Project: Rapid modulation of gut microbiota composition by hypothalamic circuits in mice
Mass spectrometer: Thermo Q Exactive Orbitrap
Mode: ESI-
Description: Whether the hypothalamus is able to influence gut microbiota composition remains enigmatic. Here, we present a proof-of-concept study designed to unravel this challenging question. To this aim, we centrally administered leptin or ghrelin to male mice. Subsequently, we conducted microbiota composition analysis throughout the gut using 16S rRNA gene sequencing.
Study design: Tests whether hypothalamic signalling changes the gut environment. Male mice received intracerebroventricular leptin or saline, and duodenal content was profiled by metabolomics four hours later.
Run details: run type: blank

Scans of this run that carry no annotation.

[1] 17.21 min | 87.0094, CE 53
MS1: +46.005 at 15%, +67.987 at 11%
| 质荷比 | 相对强度 |
| :--- | :--- |
| 73.8702 | 100 |

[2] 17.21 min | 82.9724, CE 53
| 质荷比 | 相对强度 |
| :--- | :--- |
| 52.2241 | 100 |
| 58.5952 | 95 |

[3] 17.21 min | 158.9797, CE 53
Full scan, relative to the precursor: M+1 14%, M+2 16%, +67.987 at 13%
| 质荷比 | 相对强度 |
| :--- | :--- |
| 56.2041 | 51 |
| 66.7138 | 57 |
| 86.6841 | 63 |
| 87.9198 | 54 |
| 91.2580 | 68 |
| 91.9899 | 100 |
| 125.3143 | 53 |
| 131.4261 | 67 |
| 133.3221 | 72 |
| 153.9114 | 61 |

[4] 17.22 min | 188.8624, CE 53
| 质荷比 | 相对强度 |
| :--- | :--- |
| 52.7747 | 13 |
| 60.1987 | 16 |
| 61.9883 | 100 |
| 64.8711 | 18 |
| 67.4335 | 14 |
| 124.8931 | 28 |
| 160.8796 | 20 |

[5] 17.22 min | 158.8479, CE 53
| 质荷比 | 相对强度 |
| :--- | :--- |
| 61.9419 | 43 |
| 74.0964 | 44 |
| 91.9914 | 77 |
| 158.8486 | 100 |

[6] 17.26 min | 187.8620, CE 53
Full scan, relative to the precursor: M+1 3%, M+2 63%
| 质荷比 | 相对强度 |
| :--- | :--- |
| 61.9883 | 100 |
| 91.9927 | 1 |
| 141.8694 | 64 |
| 159.8801 | 46 |
| 187.8622 | 7 |

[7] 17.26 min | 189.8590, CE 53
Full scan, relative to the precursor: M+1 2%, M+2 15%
| 质荷比 | 相对强度 |
| :--- | :--- |
| 61.9883 | 100 |
| 91.9930 | 2 |
| 98.0229 | 1 |
| 131.9210 | 2 |
| 143.8664 | 64 |
| 161.8771 | 46 |
| 189.8589 | 6 |

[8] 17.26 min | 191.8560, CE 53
| 质荷比 | 相对强度 |
| :--- | :--- |
| 61.9883 | 100 |
| 91.9923 | 7 |
| 145.8635 | 49 |
| 163.8741 | 32 |
| 191.8580 | 11 |

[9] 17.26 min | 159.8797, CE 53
| 质荷比 | 相对强度 |
| :--- | :--- |
| 61.9885 | 100 |
| 73.0376 | 16 |
| 87.8706 | 19 |
| 141.8691 | 93 |
| 159.8801 | 75 |

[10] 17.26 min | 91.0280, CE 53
| 质荷比 | 相对强度 |
| :--- | :--- |
| 58.1044 | 93 |
| 69.4234 | 89 |
| 73.2121 | 97 |
| 77.7023 | 100 |

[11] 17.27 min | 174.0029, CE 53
| 质荷比 | 相对强度 |
| :--- | :--- |
| 50.8714 | 9 |
| 58.8693 | 8 |
| 61.9883 | 100 |
| 64.0287 | 9 |
| 100.1856 | 9 |
| 170.9597 | 9 |

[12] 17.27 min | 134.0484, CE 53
| 质荷比 | 相对强度 |
| :--- | :--- |
| 65.7179 | 27 |
| 91.9889 | 29 |
| 93.1788 | 26 |
| 107.0376 | 56 |
| 134.0487 | 100 |

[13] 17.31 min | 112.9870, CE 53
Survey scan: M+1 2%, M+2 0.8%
| 质荷比 | 相对强度 |
| :--- | :--- |
| 68.9958 | 100 |
| 76.5457 | 1 |
| 91.9925 | 2 |
| 112.9872 | 4 |

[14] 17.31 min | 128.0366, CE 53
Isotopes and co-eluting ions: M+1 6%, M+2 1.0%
| 质荷比 | 相对强度 |
| :--- | :--- |
| 86.0383 | 4 |
| 91.9885 | 5 |
| 91.9932 | 6 |
| 128.0367 | 100 |

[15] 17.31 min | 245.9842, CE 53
| 质荷比 | 相对强度 |
| :--- | :--- |
| 61.9884 | 100 |
| 63.0576 | 1 |
| 140.0034 | 2 |
| 167.9010 | 2 |

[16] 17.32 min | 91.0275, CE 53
| 质荷比 | 相对强度 |
| :--- | :--- |
| 51.1925 | 80 |
| 51.5866 | 78 |
| 81.6152 | 78 |
| 88.2562 | 100 |

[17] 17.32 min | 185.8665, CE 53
| 质荷比 | 相对强度 |
| :--- | :--- |
| 57.9756 | 16 |
| 61.9883 | 100 |
| 139.8743 | 67 |
| 157.8848 | 32 |

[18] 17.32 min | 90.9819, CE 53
| 质荷比 | 相对强度 |
| :--- | :--- |
| 56.8556 | 83 |
| 59.9853 | 100 |
| 60.2667 | 71 |
| 60.6205 | 72 |
| 60.9708 | 76 |
| 67.0390 | 78 |
| 67.2105 | 68 |

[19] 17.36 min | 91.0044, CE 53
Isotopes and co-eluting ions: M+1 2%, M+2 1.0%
| 质荷比 | 相对强度 |
| :--- | :--- |
| 63.6575 | 90 |
| 67.7403 | 100 |

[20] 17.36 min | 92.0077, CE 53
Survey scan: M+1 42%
| 质荷比 | 相对强度 |
| :--- | :--- |
| 50.3946 | 85 |
| 55.7973 | 96 |
| 56.3587 | 99 |
| 64.3100 | 97 |
| 66.5871 | 93 |
| 69.2125 | 100 |
| 69.2168 | 100 |
| 74.8570 | 96 |

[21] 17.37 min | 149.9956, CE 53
| 质荷比 | 相对强度 |
| :--- | :--- |
| 62.2080 | 87 |
| 62.3502 | 79 |
| 73.3708 | 100 |
| 92.7732 | 80 |

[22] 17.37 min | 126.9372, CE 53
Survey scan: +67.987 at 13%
| 质荷比 | 相对强度 |
| :--- | :--- |
| 73.0105 | 15 |
| 81.0544 | 16 |
| 82.9468 | 100 |
| 91.9881 | 19 |
| 91.9930 | 33 |
| 92.0324 | 17 |
| 103.1107 | 16 |

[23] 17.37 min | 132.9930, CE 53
| 质荷比 | 相对强度 |
| :--- | :--- |
| 50.1584 | 19 |
| 67.3100 | 21 |
| 68.9959 | 100 |
| 79.1537 | 19 |
| 81.5474 | 19 |
| 105.7169 | 23 |

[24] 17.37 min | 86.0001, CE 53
| 质荷比 | 相对强度 |
| :--- | :--- |
| 50.7950 | 32 |
| 55.2230 | 28 |
| 56.4329 | 32 |
| 64.9935 | 30 |
| 69.6060 | 31 |
| 71.6076 | 30 |
| 75.9131 | 28 |
| 86.0002 | 100 |

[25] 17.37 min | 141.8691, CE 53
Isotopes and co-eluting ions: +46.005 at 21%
| 质荷比 | 相对强度 |
| :--- | :--- |
| 62.3335 | 86 |
| 63.3728 | 81 |
| 83.8001 | 93 |
| 91.2108 | 93 |
| 93.4396 | 88 |
| 120.4363 | 100 |

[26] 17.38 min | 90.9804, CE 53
| 质荷比 | 相对强度 |
| :--- | :--- |
| 50.8932 | 71 |
| 54.3593 | 77 |
| 57.9899 | 86 |
| 64.7113 | 80 |
| 77.6988 | 100 |

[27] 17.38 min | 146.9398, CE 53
| 质荷比 | 相对强度 |
| :--- | :--- |
| 61.9883 | 100 |

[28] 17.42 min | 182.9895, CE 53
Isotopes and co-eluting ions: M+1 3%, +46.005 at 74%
| 质荷比 | 相对强度 |
| :--- | :--- |
| 68.9959 | 100 |
| 112.9871 | 25 |

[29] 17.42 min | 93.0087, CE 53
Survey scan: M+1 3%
| 质荷比 | 相对强度 |
| :--- | :--- |
| 51.5280 | 98 |
| 69.6136 | 100 |

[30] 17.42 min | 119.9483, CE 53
| 质荷比 | 相对强度 |
| :--- | :--- |
| 51.5946 | 3 |
| 61.9883 | 100 |
| 62.5542 | 3 |
| 64.6848 | 3 |

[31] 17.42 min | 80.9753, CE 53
| 质荷比 | 相对强度 |
| :--- | :--- |
| 53.4136 | 80 |
| 53.8470 | 80 |
| 54.1651 | 78 |
| 59.5871 | 100 |

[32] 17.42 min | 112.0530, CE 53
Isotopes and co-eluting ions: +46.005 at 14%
| 质荷比 | 相对强度 |
| :--- | :--- |
| 58.6954 | 12 |
| 66.2154 | 11 |
| 83.1934 | 11 |
| 85.3516 | 11 |
| 92.6629 | 12 |
| 112.0530 | 100 |

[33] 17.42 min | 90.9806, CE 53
| 质荷比 | 相对强度 |
| :--- | :--- |
| 50.6985 | 81 |
| 51.1907 | 85 |
| 51.4071 | 85 |
| 64.1488 | 100 |

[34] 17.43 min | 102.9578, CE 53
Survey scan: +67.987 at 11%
| 质荷比 | 相对强度 |
| :--- | :--- |
| 68.1735 | 95 |
| 75.5080 | 100 |

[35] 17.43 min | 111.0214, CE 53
| 质荷比 | 相对强度 |
| :--- | :--- |
| 69.2617 | 52 |
| 81.5356 | 51 |
| 91.9901 | 69 |
| 102.5480 | 64 |
| 111.0216 | 100 |

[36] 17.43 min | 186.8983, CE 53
| 质荷比 | 相对强度 |
| :--- | :--- |
| 61.9884 | 100 |
| 91.9909 | 20 |
| 122.8958 | 53 |
| 160.0172 | 10 |
| 186.8990 | 12 |

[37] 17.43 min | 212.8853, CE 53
| 质荷比 | 相对强度 |
| :--- | :--- |
| 57.9759 | 24 |
| 61.9886 | 86 |
| 91.9909 | 46 |
| 92.9718 | 20 |
| 120.9004 | 100 |
| 156.8859 | 20 |
| 179.9071 | 20 |
| 183.8245 | 23 |

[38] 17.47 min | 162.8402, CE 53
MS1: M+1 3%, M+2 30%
| 质荷比 | 相对强度 |
| :--- | :--- |
| 52.0476 | 4 |
| 61.9885 | 15 |
| 64.9632 | 3 |
| 65.0468 | 4 |
| 162.8405 | 100 |

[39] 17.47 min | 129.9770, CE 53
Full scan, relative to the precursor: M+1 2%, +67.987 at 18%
| 质荷比 | 相对强度 |
| :--- | :--- |
| 61.9884 | 100 |
| 85.9842 | 2 |
| 91.9923 | 3 |
| 102.8581 | 2 |

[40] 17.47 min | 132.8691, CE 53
| 质荷比 | 相对强度 |
| :--- | :--- |
| 63.6081 | 13 |
| 68.9961 | 58 |
| 77.5278 | 11 |
| 132.8692 | 100 |

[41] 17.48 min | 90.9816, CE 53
| 质荷比 | 相对强度 |
| :--- | :--- |
| 53.4710 | 81 |
| 58.4034 | 77 |
| 72.0193 | 83 |
| 83.1481 | 100 |

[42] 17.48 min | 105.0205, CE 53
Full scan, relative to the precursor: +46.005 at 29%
| 质荷比 | 相对强度 |
| :--- | :--- |
| 51.4648 | 9 |
| 58.2910 | 9 |
| 59.0137 | 100 |
| 59.2925 | 10 |
| 59.8695 | 12 |
| 66.9482 | 11 |
| 91.9910 | 15 |

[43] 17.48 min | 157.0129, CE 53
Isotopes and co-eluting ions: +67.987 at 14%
| 质荷比 | 相对强度 |
| :--- | :--- |
| 50.0252 | 53 |
| 60.9470 | 60 |
| 74.8794 | 58 |
| 89.0253 | 100 |
| 108.0831 | 64 |
| 152.0218 | 69 |

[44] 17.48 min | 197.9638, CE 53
| 质荷比 | 相对强度 |
| :--- | :--- |
| 58.9972 | 8 |
| 61.9883 | 100 |
| 68.9962 | 10 |
| 91.9896 | 13 |
| 91.9950 | 9 |
| 163.9215 | 8 |
| 187.9792 | 9 |

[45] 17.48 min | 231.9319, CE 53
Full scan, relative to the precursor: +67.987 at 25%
| 质荷比 | 相对强度 |
| :--- | :--- |
| 61.9883 | 100 |
| 91.9909 | 17 |
| 99.9276 | 12 |
| 136.0863 | 12 |
| 162.9049 | 11 |

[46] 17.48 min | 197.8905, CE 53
| 质荷比 | 相对强度 |
| :--- | :--- |
| 61.9883 | 100 |
| 67.5251 | 6 |
| 74.0427 | 7 |
| 82.5620 | 6 |
| 91.9916 | 11 |

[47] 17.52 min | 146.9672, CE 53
| 质荷比 | 相对强度 |
| :--- | :--- |
| 61.9884 | 100 |

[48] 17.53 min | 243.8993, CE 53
| 质荷比 | 相对强度 |
| :--- | :--- |
| 52.1095 | 5 |
| 52.8858 | 6 |
| 61.9883 | 100 |
| 64.1647 | 6 |
| 73.8070 | 7 |
| 91.9926 | 8 |
| 94.8148 | 7 |
| 148.5008 | 6 |
| 149.4153 | 7 |
| 189.0181 | 6 |

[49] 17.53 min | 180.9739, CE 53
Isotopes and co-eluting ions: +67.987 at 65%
| 质荷比 | 相对强度 |
| :--- | :--- |
| 56.0203 | 37 |
| 91.9933 | 46 |
| 92.9210 | 100 |
| 105.9717 | 48 |

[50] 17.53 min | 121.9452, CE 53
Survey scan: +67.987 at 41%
| 质荷比 | 相对强度 |
| :--- | :--- |
| 61.9884 | 100 |
| 91.9898 | 22 |
| 94.0309 | 19 |

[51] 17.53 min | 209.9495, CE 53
| 质荷比 | 相对强度 |
| :--- | :--- |
| 53.9391 | 11 |
| 61.9883 | 100 |
| 63.9582 | 12 |
| 91.9888 | 14 |
| 125.8463 | 14 |

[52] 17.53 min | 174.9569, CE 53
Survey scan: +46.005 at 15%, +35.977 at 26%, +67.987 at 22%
| 质荷比 | 相对强度 |
| :--- | :--- |
| 56.0931 | 36 |
| 73.0692 | 35 |
| 89.2472 | 43 |
| 91.9905 | 97 |
| 118.9675 | 100 |

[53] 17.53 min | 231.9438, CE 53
| 质荷比 | 相对强度 |
| :--- | :--- |
| 55.0098 | 6 |
| 61.9883 | 100 |
| 80.0876 | 7 |
| 91.9881 | 7 |
| 91.9929 | 13 |
| 99.9269 | 12 |
| 100.1127 | 8 |
| 114.9736 | 8 |
| 133.9216 | 7 |

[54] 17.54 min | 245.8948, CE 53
| 质荷比 | 相对强度 |
| :--- | :--- |
| 52.9197 | 2 |
| 61.9883 | 100 |
| 68.9960 | 2 |
| 80.8839 | 2 |
| 91.9929 | 2 |
| 148.9244 | 2 |
| 175.7849 | 2 |

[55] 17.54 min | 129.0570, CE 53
| 质荷比 | 相对强度 |
| :--- | :--- |
| 53.0613 | 21 |
| 71.9544 | 22 |
| 84.9438 | 100 |
| 102.0894 | 24 |

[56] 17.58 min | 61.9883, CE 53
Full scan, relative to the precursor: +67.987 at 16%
| 质荷比 | 相对强度 |
| :--- | :--- |
| 61.9883 | 100 |

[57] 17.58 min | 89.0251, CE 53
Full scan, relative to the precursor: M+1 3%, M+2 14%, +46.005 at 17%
| 质荷比 | 相对强度 |
| :--- | :--- |
| 71.0141 | 5 |
| 71.8023 | 3 |
| 89.0252 | 100 |

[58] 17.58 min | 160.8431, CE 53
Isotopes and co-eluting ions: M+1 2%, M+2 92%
| 质荷比 | 相对强度 |
| :--- | :--- |
| 51.5538 | 4 |
| 60.3925 | 4 |
| 91.9912 | 8 |
| 104.7495 | 5 |
| 113.2202 | 4 |
| 147.9742 | 5 |
| 160.8433 | 100 |

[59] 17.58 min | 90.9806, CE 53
| 质荷比 | 相对强度 |
| :--- | :--- |
| 62.2052 | 84 |
| 89.2927 | 100 |

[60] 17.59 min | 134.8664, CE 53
| 质荷比 | 相对强度 |
| :--- | :--- |
| 65.0145 | 22 |
| 82.9042 | 10 |
| 89.0248 | 16 |
| 91.9904 | 20 |
| 92.0262 | 55 |
| 93.0252 | 10 |
| 134.8670 | 100 |
